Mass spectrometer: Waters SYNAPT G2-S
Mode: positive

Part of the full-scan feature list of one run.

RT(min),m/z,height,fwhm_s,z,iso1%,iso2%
13.17,1165.953,5.0e3,7,2,153,-
13.17,1181.650,4.5e3,5,-,-,-
13.17,1169.762,4.3e3,7,2,177,-
13.17,1181.959,4.0e3,7,-,-,-
13.17,1165.886,2.9e3,8,-,-,-
13.20,936.509,8.4e3,9,-,-,-
13.20,936.313,7.3e3,6,-,-,-
13.20,1037.241,7.0e3,4,-,-,-
13.20,1098.245,6.2e3,8,-,-,-
13.20,984.856,5.0e3,6,-,-,-
13.20,982.011,3.2e3,7,-,-,-
13.22,1100.963,9.0e3,6,3,229,-
13.25,139.988,1.4e3,8,-,-,-
13.25,244.867,9.6e2,6,-,-,-
13.27,246.863,8.2e3,8,1,8,-
13.27,141.959,6.2e3,11,-,-,-
13.27,116.975,5.5e3,8,-,-,-
13.27,230.890,4.7e3,11,-,-,-
13.27,160.965,4.2e3,10,-,-,-
13.27,260.889,3.2e3,7,1,15,-
13.27,114.960,1.5e3,10,-,-,-
13.27,138.959,1.5e3,9,-,-,-
13.27,318.792,1.4e3,6,-,-,-
13.27,112.980,1.1e3,9,-,-,-
13.27,217.883,8.9e2,6,-,-,-
13.27,100.957,5.9e2,9,-,-,-
13.29,290.922,8.1e2,8,-,-,-
13.29,115.979,7.1e2,6,-,-,-
13.29,186.900,6.6e2,5,-,-,-
13.30,139.963,4.9e2,7,-,-,-
13.30,228.895,3.6e2,5,-,-,-
13.32,125.987,6.8e2,14,-,-,-
13.34,258.886,8.9e2,12,-,-,-
13.34,277.892,7.3e2,11,-,-,-
13.34,217.860,5.5e2,7,-,-,-
13.35,137.988,1.4e3,22,1,11,-
13.35,115.966,6.7e2,10,-,-,-
13.35,347.817,6.5e2,8,-,-,-
13.39,126.972,3.7e2,12,-,-,-
13.39,201.887,3.5e2,13,-,-,-
13.41,159.957,1.2e3,24,-,-,-
13.41,247.892,4.6e2,12,-,-,-
13.42,112.956,4.4e2,22,-,-,-
13.42,158.962,3.4e2,12,-,-,-
13.47,195.912,7.0e2,12,-,-,-
13.54,173.984,4.1e2,15,-,-,-
13.55,196.954,4.1e2,13,-,-,-
13.55,130.966,3.5e2,21,-,-,-
13.59,116.951,4.1e2,24,-,-,-
13.59,276.884,3.5e2,12,-,-,-
13.61,136.922,3.9e2,15,-,-,-
13.62,209.939,4.5e2,25,-,-,-
13.66,130.978,4.7e2,9,-,-,-
14.65,171.150,3.4e2,18,-,-,-
